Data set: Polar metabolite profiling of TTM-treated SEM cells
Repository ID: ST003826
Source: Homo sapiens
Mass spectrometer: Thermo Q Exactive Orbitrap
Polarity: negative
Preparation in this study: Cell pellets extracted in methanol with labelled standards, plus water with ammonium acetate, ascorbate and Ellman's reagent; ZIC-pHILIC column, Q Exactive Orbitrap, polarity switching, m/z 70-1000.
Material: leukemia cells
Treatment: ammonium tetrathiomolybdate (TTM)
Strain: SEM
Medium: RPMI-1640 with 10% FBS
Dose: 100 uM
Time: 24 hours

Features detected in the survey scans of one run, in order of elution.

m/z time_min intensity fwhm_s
204.051 6.77 9.4e5 18
554.983 6.77 7.8e5 3
95.014 6.77 5.7e5 12
301.037 6.77 4.8e5 7
495.079 6.77 4.5e5 14
481.100 6.77 4.2e5 16
527.005 6.77 4.2e5 12
375.037 6.77 3.5e5 12
169.098 6.77 3.2e5 30
155.046 6.79 2.5e6 20
203.019 6.79 2.0e6 16
172.029 6.79 8.8e5 12
505.063 6.79 6.7e5 16
240.051 6.79 5.8e5 38
280.103 6.79 4.8e5 23
270.101 6.79 4.3e5 38
198.040 6.81 1.5e6 14
132.030 6.81 1.0e6 14
376.057 6.81 8.5e5 12
191.056 6.81 8.1e5 22
355.051 6.81 5.8e5 14
172.991 6.81 5.6e5 10
387.038 6.81 3.3e5 6
377.053 6.83 3.2e6 13
363.037 6.83 2.4e6 17
246.030 6.83 9.0e5 21
126.905 6.83 8.8e5 17
304.048 6.83 6.5e5 14
159.003 6.83 6.3e5 9
348.062 6.83 6.2e5 23
394.080 6.83 5.9e5 18
397.062 6.83 3.6e5 7
167.035 6.83 2.6e5 29
84.009 6.83 2.3e5 6
276.053 6.85 2.9e6 10
463.053 6.85 2.1e6 12
72.993 6.85 1.3e6 12
127.076 6.85 5.3e5 13
332.042 6.85 4.8e5 8
161.002 6.85 3.9e5 12
381.969 6.85 3.5e5 13
134.046 6.85 3.4e5 16
335.016 6.85 2.5e5 8
437.057 6.85 2.4e5 5
330.014 6.87 3.0e6 9
333.027 6.87 2.7e6 16
349.058 6.87 2.3e6 16
354.067 6.87 2.3e6 8
71.014 6.87 2.1e6 14
361.057 6.87 1.8e6 10
171.066 6.87 1.6e6 16
433.043 6.87 1.5e6 17
347.042 6.87 1.2e6 17
244.014 6.87 1.2e6 12
143.107 6.87 1.2e6 75
364.069 6.87 1.0e6 17
380.100 6.87 8.6e5 12
319.047 6.87 7.7e5 47
304.035 6.87 7.4e5 14
163.013 6.87 7.2e5 13
240.062 6.87 7.0e5 17
401.053 6.87 6.9e5 12
462.056 6.87 5.9e5 12
431.063 6.87 5.7e5 14
387.820 6.87 5.6e5 15
417.048 6.87 4.5e5 8
408.095 6.87 4.3e5 30
389.818 6.87 4.2e5 6
231.031 6.87 4.1e5 12
392.100 6.87 4.0e5 12
432.046 6.87 4.0e5 12
215.837 6.87 4.0e5 9
335.089 6.87 3.9e5 14
525.008 6.87 3.9e5 6
317.032 6.87 3.6e5 20
178.982 6.87 3.3e5 13
94.030 6.87 2.7e5 9
464.085 6.87 2.6e5 7
162.012 6.88 3.0e6 13
189.040 6.88 1.9e6 27
116.071 6.88 1.6e6 14
275.056 6.88 1.1e6 12
393.095 6.88 6.1e5 8
186.040 6.88 5.0e5 25
398.093 6.88 3.6e5 9
397.098 6.88 3.4e5 25
425.057 6.88 3.3e5 7
248.049 6.88 3.3e5 20
100.985 6.88 3.1e5 28
255.050 6.88 2.8e5 21
494.095 6.88 2.5e5 6
379.104 6.88 2.4e5 6
309.082 6.90 1.6e6 23
129.055 6.90 4.0e5 27
197.045 6.90 3.5e5 21
393.067 6.90 3.4e5 35
405.047 6.90 2.4e5 6
270.072 6.92 2.9e6 14
305.032 6.92 2.8e6 16
144.030 6.92 1.1e6 15
